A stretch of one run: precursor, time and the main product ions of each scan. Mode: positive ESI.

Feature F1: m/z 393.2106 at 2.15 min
149.024	19
152.106	5
196.878	4
208.055	5
225.064	4
239.105	6
254.147	4
255.123	5
271.096	5
276.100	5
279.097	4
295.148	3
310.049	4
327.166	4
335.077	3
341.244	4
347.188	4
367.884	6
371.189	5
389.247	7
391.217	4
393.213	100

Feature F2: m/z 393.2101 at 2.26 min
130.064	1
149.022	3
167.032	2
168.032	1
169.099	1
173.079	1
173.095	1
181.038	1
184.038	1
189.170	1
204.943	1
235.095	1
251.991	1
305.120	1
321.014	1
335.149	1
347.174	1
348.195	1
363.657	1
383.014	1
391.219	1
393.210	100

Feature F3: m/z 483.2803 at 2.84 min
80.056	4
87.043	15
89.059	100
90.064	7
102.068	10
111.074	4
124.082	9
131.068	6
133.086	79
144.078	25
146.096	5
155.099	12
166.091	23
175.100	6
177.113	41
188.105	15
199.125	5
221.137	9
243.152	4
283.176	7
480.256	5
481.265	24

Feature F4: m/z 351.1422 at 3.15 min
81.037	10
81.070	9
85.103	14
89.059	9
93.070	11
107.051	9
121.099	9
149.098	22
151.111	8
163.120	9
176.153	13
179.033	9
183.142	9
191.127	9
192.098	9
213.144	10
291.126	16
292.127	9
293.137	9
335.658	10
349.193	14
351.144	100

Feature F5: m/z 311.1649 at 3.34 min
84.083	9
93.074	9
95.047	9
105.069	12
111.029	14
117.071	16
135.030	8
145.099	8
149.021	13
167.013	10
171.009	23
185.026	100
186.030	10
196.047	9
199.043	16
209.066	16
235.139	9
239.066	12
245.083	9
251.126	15
269.161	10
309.133	23

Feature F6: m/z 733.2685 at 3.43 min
79.054	3
87.046	3
89.061	2
133.088	5
145.103	2
149.029	3
191.059	2
193.051	5
215.030	4
215.758	2
220.056	2
237.077	6
375.196	3
385.092	3
386.099	3
413.207	2
425.246	2
447.679	2
471.148	2
730.289	3
731.300	2
733.270	100

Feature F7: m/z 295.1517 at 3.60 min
81.033	9
98.976	7
112.074	9
117.963	7
118.075	9
123.119	9
135.019	9
135.079	7
149.025	9
153.126	13
171.137	24
175.148	14
176.053	11
177.095	14
177.122	7
203.101	12
204.183	7
213.144	10
215.121	8
216.116	7
235.135	21
295.148	100

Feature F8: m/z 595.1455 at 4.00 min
121.028	3
149.025	45
150.029	8
173.133	4
193.050	100
194.053	9
233.154	5
237.078	46
297.040	5
341.068	7
359.080	9
385.095	42
386.100	8
429.120	13
533.112	4
577.136	29
578.141	13

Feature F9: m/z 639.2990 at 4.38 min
91.056	6
93.066	8
96.059	6
117.072	7
119.085	9
129.070	7
131.086	12
133.103	6
143.088	13
149.097	10
157.100	10
173.133	11
199.148	11
255.969	6
261.113	8
282.106	6
397.232	9
459.240	16
520.279	8
579.283	7
614.352	7
639.299	100

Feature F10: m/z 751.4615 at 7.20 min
255.233	4
511.378	9
512.376	3
571.398	10
631.414	9
632.420	3
747.487	6
748.494	7
749.538	100
751.462	51

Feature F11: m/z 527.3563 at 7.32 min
89.058	1
133.086	2
149.130	1
283.177	1
284.266	1
289.292	1
311.289	1
481.354	1
507.424	1
525.378	2
527.355	100

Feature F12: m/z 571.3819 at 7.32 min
81.068	1
89.059	6
121.099	1
123.115	1
133.084	2
166.092	2
177.112	1
282.145	1
284.266	1
311.296	11
312.295	2
327.198	1
389.341	1
511.401	1
525.370	1
551.451	1
568.365	1
568.565	3
569.403	7
569.474	1
569.858	1
571.383	100

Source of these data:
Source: Homo sapiens
Mass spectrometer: maXis
Preparation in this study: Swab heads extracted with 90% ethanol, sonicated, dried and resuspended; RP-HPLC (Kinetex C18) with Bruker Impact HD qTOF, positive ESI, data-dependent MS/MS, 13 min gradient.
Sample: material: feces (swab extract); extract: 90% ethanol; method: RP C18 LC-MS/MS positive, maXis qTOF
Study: AMG 500 antibiotics 09222016
MassIVE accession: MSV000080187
